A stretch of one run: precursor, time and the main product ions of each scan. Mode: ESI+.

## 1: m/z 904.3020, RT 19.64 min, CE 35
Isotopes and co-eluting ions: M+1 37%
+++, >50%: 887.453
++, 10-50%: 591.474, 700.194, 754.344, 765.135, 836.950, 886.178
+, <10%: 605.804, 789.712, 807.087, 815.198

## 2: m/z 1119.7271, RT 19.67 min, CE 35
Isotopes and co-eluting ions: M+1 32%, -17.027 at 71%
+++, >50%: 654.588, 736.418, 796.754, 910.090, 1073.511
++, 10-50%: 501.087

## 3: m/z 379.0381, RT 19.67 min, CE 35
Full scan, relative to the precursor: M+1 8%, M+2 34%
+++, >50%: 310.911
++, 10-50%: 309.907

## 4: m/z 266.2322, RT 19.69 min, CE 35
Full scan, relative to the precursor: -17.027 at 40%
+++, >50%: 202.105, 238.044
++, 10-50%: 166.152, 174.153, 235.966, 248.226, 250.931
+, <10%: 167.201, 180.922, 203.194, 204.216, 230.228, 238.831, 249.114

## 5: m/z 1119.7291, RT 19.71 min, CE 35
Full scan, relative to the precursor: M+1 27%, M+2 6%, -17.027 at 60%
+++, >50%: 731.659, 945.675, 1086.952
++, 10-50%: 760.497, 849.633, 1008.732

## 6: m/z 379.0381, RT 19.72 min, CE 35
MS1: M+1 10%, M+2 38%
+++, >50%: 310.978
++, 10-50%: 309.988

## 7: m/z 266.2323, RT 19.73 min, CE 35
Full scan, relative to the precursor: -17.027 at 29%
+++, >50%: 238.073
++, 10-50%: 166.028, 202.100, 251.077
+, <10%: 138.080, 167.051, 174.046, 221.234, 222.859, 225.257, 239.003, 248.277, 249.029, 250.087

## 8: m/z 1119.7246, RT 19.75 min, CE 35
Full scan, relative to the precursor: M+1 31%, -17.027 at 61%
+++, >50%: 849.897, 981.813, 1037.800
++, 10-50%: 434.436, 462.459, 639.575, 681.410, 709.640, 871.816, 896.091, 1069.046, 1091.383

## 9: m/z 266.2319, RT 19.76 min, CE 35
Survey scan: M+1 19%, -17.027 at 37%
+++, >50%: 237.948
++, 10-50%: 201.990, 249.032, 251.031
+, <10%: 174.090, 203.076, 207.243, 223.095, 238.984, 248.049, 250.062

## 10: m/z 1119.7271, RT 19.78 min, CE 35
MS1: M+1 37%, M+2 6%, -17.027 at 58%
+++, >50%: 641.772, 666.923, 944.627, 990.816
++, 10-50%: 1021.644, 1050.339, 1087.155

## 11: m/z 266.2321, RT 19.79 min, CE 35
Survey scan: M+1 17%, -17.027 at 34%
+++, >50%: 201.996, 237.984
++, 10-50%: 166.056, 223.119, 249.104, 251.063
+, <10%: 137.906, 167.178, 173.968, 222.208, 225.093, 239.229, 247.934, 250.020

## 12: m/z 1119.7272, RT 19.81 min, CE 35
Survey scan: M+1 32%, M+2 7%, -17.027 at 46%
+++, >50%: 853.109, 901.693
++, 10-50%: 667.423, 753.676

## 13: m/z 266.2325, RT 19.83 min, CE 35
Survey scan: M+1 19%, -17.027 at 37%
+++, >50%: 201.985, 237.872
++, 10-50%: 166.021, 249.286, 251.028
+, <10%: 103.944, 138.003, 167.010, 173.998, 203.070, 225.094, 235.876, 239.026, 250.167

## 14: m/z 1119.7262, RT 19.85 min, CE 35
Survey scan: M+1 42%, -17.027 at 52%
+++, >50%: 824.804, 970.683, 1055.091, 1087.036
++, 10-50%: 896.004

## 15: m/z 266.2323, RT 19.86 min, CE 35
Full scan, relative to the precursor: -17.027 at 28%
+++, >50%: 201.986, 237.978
++, 10-50%: 166.063, 249.116, 251.048
+, <10%: 104.096, 167.018, 174.042, 202.966, 225.051, 239.071, 248.112, 250.098

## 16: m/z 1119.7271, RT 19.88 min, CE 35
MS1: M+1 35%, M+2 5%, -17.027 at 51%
+++, >50%: 1023.537, 1079.493
++, 10-50%: 1008.644

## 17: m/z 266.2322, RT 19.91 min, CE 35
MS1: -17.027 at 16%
+++, >50%: 202.090, 238.042
++, 10-50%: 166.053, 174.134, 248.142, 251.064
+, <10%: 163.127, 167.077, 174.969, 222.268, 222.974, 239.063, 249.113, 250.045

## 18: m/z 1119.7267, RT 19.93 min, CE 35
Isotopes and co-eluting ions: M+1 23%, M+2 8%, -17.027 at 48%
+++, >50%: 485.222, 636.007, 1048.074, 1087.567, 1092.012, 1101.750
++, 10-50%: 500.190, 712.885, 805.155, 836.521, 908.985, 910.928, 990.299, 1090.471

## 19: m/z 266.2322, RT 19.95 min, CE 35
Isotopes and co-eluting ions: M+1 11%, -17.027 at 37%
+++, >50%: 202.052, 238.079
++, 10-50%: 251.108
+, <10%: 138.159, 166.049, 167.056, 173.963, 194.988, 222.985, 225.104, 230.140, 238.986, 248.910, 250.018

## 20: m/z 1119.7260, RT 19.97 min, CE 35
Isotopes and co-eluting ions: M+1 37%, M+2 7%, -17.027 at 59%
+++, >50%: 598.111, 1056.506
++, 10-50%: 683.340, 871.460, 1004.913
+, <10%: 927.044

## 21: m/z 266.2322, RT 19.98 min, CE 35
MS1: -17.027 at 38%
+++, >50%: 202.047, 238.041
++, 10-50%: 249.100, 251.060
+, <10%: 166.057, 167.072, 174.050, 195.115, 225.041, 248.078, 250.095

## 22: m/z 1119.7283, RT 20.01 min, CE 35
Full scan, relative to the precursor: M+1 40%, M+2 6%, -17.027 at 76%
+++, >50%: 1009.783, 1022.662, 1094.241
++, 10-50%: 798.595, 881.387, 1011.451

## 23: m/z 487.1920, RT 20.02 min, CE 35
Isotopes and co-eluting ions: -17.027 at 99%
+++, >50%: 308.080
+, <10%: 244.080, 262.176, 469.847

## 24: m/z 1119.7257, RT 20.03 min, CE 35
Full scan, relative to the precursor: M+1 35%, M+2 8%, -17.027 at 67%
+++, >50%: 1037.511, 1040.422
++, 10-50%: 895.244, 975.233, 1102.288

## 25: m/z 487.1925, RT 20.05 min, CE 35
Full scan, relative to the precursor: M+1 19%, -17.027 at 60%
+++, >50%: 308.052
+, <10%: 244.233, 262.148

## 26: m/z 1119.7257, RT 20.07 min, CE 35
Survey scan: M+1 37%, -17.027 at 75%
+++, >50%: 811.011, 957.390, 962.802, 1003.663
++, 10-50%: 517.129, 1070.811

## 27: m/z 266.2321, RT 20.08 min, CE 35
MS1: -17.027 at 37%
+++, >50%: 202.034, 238.048
++, 10-50%: 166.117, 174.048, 251.032
+, <10%: 150.139, 167.153, 175.194, 183.227, 224.819, 235.167, 248.076, 249.251, 250.102

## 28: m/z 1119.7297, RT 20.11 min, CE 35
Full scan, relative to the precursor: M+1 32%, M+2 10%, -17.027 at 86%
+++, >50%: 443.239, 903.347, 993.923
++, 10-50%: 828.636, 953.002, 957.339, 980.703, 1008.684, 1026.223

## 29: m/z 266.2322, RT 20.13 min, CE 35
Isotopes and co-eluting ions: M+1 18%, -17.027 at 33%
+++, >50%: 202.080, 238.001
++, 10-50%: 251.086
+, <10%: 166.179, 167.181, 174.104, 197.218, 222.946, 224.871, 239.172, 249.026

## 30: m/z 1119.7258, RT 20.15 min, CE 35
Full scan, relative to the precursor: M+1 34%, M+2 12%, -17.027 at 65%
+++, >50%: 957.135
++, 10-50%: 720.463, 836.799, 994.808

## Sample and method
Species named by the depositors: Brassica oleracea var. capitata
Acquired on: LTQ-FT (Thermo Fisher Scientific)
Sample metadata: cultivar: Kanpachi; tissue: leaf; organism: Brassica oleracea var. capitata
Project: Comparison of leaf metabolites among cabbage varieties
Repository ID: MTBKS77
